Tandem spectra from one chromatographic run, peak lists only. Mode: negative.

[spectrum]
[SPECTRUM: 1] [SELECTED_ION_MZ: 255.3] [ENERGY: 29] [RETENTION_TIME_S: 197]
#质荷比 相对强度
255.3 100.0
237.3 60.5
210.9 36.8
236.0 11.2
241.9 11.2
229.1 11.0
88.8 10.8
224.9 9.9
195.0 9.1
193.0 8.3
238.3 8.2
234.4 7.4
242.8 7.3
108.0 6.9
209.9 6.8
228.0 6.2
240.8 5.2
212.1 4.5

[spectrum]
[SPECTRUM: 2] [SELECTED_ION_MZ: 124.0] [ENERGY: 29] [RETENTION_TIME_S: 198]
#质荷比 相对强度
61.7 100.0
79.6 64.6
123.9 58.0
78.9 14.4
104.9 9.2
104.0 4.5

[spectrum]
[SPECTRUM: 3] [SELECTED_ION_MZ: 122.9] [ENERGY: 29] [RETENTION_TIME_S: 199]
#质荷比 相对强度
123.0 100.0
58.8 8.6
103.9 4.3
105.0 4.0
77.8 3.3
93.8 2.6
90.7 1.7
75.9 1.6
89.9 1.0
101.9 0.9
78.9 0.7
77.0 0.5

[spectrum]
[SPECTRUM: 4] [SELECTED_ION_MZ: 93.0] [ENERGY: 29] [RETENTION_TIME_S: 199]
#质荷比 相对强度
92.8 100.0
73.9 0.2

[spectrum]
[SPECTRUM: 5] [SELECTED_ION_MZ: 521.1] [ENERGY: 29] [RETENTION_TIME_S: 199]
#质荷比 相对强度
358.9 100.0
329.3 91.9

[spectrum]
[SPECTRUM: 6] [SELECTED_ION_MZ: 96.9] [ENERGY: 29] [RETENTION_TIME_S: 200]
#质荷比 相对强度
96.7 100.0
52.6 2.9

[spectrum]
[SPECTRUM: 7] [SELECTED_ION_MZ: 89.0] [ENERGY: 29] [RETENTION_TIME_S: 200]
#质荷比 相对强度
88.8 100.0
88.1 11.9

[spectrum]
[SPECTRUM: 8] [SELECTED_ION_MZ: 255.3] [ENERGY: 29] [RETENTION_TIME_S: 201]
#质荷比 相对强度
255.3 100.0
211.1 31.6
236.8 31.3
236.2 21.7
183.0 19.6
210.2 17.1
241.2 16.5
192.8 14.1
212.0 13.5
237.5 12.3
249.0 12.2
196.9 10.5
225.4 10.3
181.9 9.4
224.1 9.1
223.0 8.2
88.9 7.3
239.1 7.3

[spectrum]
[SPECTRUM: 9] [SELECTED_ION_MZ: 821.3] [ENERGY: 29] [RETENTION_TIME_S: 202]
#质荷比 相对强度
698.3 100.0

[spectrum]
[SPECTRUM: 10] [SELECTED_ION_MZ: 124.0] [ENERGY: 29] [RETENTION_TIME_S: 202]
#质荷比 相对强度
61.6 100.0
123.9 59.1
79.3 56.8
79.9 14.0
104.8 13.2
103.6 4.7

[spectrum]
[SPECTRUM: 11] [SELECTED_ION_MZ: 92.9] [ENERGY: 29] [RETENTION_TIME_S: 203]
#质荷比 相对强度
93.0 100.0
73.0 1.0

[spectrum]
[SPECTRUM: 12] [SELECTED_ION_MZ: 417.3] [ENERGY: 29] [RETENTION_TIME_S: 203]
#质荷比 相对强度
187.1 100.0
261.1 91.7
247.1 84.2
173.0 70.9
125.0 11.4
262.2 10.3
248.1 10.2
188.1 7.4

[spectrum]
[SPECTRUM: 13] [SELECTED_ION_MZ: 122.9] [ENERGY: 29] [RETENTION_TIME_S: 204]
#质荷比 相对强度
123.0 100.0
103.8 5.7
77.9 5.3
104.7 4.7
59.8 4.5
58.8 1.9
109.1 1.2
91.9 0.9
75.9 0.9

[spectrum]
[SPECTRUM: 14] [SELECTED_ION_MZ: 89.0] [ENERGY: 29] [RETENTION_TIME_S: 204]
#质荷比 相对强度
88.8 100.0
88.0 10.2

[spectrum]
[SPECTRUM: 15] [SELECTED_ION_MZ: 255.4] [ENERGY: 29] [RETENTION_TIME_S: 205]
#质荷比 相对强度
255.3 100.0
249.3 27.2
237.1 21.1
227.0 19.0
212.0 17.8
240.0 17.4
225.2 12.9
211.2 12.4
241.1 11.1
247.4 11.0
236.3 8.8
210.5 8.7
238.3 8.6
214.3 8.2
243.1 7.6
177.8 7.3
139.0 6.8
193.1 6.3

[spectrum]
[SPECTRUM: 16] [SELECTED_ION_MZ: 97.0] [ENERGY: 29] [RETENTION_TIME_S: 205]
#质荷比 相对强度
96.7 100.0
52.7 3.4

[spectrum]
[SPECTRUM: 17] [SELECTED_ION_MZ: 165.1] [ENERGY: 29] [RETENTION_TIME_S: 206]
#质荷比 相对强度
165.0 100.0
133.0 92.3
149.0 83.7
136.8 67.8
92.7 59.3
121.0 50.5
100.9 39.2
147.0 36.0
133.9 35.0
135.9 22.1
86.8 18.6
131.8 17.5
73.8 16.6
99.8 14.9
150.0 13.3
101.9 13.2
102.9 13.1
74.9 12.6

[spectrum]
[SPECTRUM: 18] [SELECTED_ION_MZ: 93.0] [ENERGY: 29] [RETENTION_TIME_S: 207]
#质荷比 相对强度
92.8 100.0
72.9 0.2

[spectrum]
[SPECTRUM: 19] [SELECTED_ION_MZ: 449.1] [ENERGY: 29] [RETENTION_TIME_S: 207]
#质荷比 相对强度
241.0 100.0
257.0 68.6
239.0 20.1
242.1 6.2
258.1 5.3

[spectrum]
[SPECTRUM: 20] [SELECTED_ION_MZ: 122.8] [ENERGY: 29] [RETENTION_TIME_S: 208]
#质荷比 相对强度
122.8 100.0
90.8 7.5
77.7 4.1
59.8 2.5
58.9 1.9
102.9 1.7
105.1 1.5
93.9 1.5
93.0 1.1
109.0 0.6
103.9 0.6

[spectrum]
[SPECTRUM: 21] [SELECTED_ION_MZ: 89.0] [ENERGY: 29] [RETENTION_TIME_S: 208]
#质荷比 相对强度
88.8 100.0
88.1 13.4

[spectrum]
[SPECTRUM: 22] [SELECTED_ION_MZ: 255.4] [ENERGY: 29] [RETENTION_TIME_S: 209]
#质荷比 相对强度
154.0 100.0
255.2 63.6
211.2 51.7
237.1 28.5
154.9 20.6
228.9 15.4
240.1 14.7
210.1 14.4
248.8 13.2
191.9 11.6
227.1 11.5
225.1 11.1
226.1 9.4
233.0 8.7
212.1 7.7
236.2 6.7
222.9 6.6
240.7 6.6

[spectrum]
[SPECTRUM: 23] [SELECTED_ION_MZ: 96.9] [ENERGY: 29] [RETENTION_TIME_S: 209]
#质荷比 相对强度
96.7 100.0
52.8 1.9

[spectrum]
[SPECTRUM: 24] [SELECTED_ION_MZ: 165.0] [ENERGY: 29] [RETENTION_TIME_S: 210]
#质荷比 相对强度
148.9 100.0
136.9 89.1
120.9 87.3
164.9 86.4
92.9 76.2
146.9 74.2
132.9 72.6
100.9 57.2
86.9 30.5
135.9 27.1
131.8 26.4
99.9 25.9
83.7 24.0
101.9 23.1
118.9 21.1
73.8 20.8
133.8 18.3
120.0 18.2

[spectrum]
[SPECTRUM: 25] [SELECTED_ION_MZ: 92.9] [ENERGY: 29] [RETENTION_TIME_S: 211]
#质荷比 相对强度
92.7 100.0
72.9 0.2

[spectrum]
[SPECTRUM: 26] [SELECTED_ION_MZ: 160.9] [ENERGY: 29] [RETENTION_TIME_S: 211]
#质荷比 相对强度
116.8 100.0
160.6 38.2
130.9 35.6
132.8 21.9
142.9 17.2
88.9 13.9
100.8 12.8
72.8 10.1
96.8 10.0
112.9 9.7
130.0 8.0
70.9 6.2
115.0 5.8
84.7 5.5
58.8 4.5
82.8 4.2

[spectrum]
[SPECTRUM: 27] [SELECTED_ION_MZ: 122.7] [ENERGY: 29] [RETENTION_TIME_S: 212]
#质荷比 相对强度
122.9 100.0
77.7 4.1
104.8 3.5
90.8 3.0
58.6 2.3
59.9 1.7
103.9 1.7
91.9 1.1

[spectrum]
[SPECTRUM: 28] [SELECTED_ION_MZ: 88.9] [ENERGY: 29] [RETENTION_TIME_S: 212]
#质荷比 相对强度
88.8 100.0
87.9 9.8

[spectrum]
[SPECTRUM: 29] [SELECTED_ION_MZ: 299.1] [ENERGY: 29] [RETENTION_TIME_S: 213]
#质荷比 相对强度
201.1 100.0
183.0 78.4
263.2 60.4
281.1 46.0
219.2 33.1
142.9 31.9
181.0 30.2
148.9 23.5
165.0 18.0
211.1 17.1
155.0 16.3
193.0 15.0
96.7 10.6
139.1 8.8
198.9 7.5
264.2 6.8
282.1 6.1
157.0 5.2

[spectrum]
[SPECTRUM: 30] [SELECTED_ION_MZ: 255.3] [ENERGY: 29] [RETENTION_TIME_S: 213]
#质荷比 相对强度
255.2 100.0
237.3 69.6
236.5 42.3
211.3 35.4
224.9 15.1
226.1 14.9
249.2 13.9
223.1 11.9
238.2 10.7
210.5 10.1
185.0 9.4
194.0 7.9
243.3 7.8
170.0 7.3
170.8 6.8
160.8 6.7
247.5 6.7
245.8 6.3

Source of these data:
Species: Nicotiana tabacum
Preparation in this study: Lyophilized leaf (6 mg) extracted in methanol with recovery standards on a MicroLab STAR system; split for LC and GC. LC-MS on Thermo LTQ in positive and negative ion modes.
Strain: White Burley
Material: leaf
Method: LC-MS negative ion mode, Thermo LTQ
Study: M-CMV infected Nicotiana tabacum
Accession: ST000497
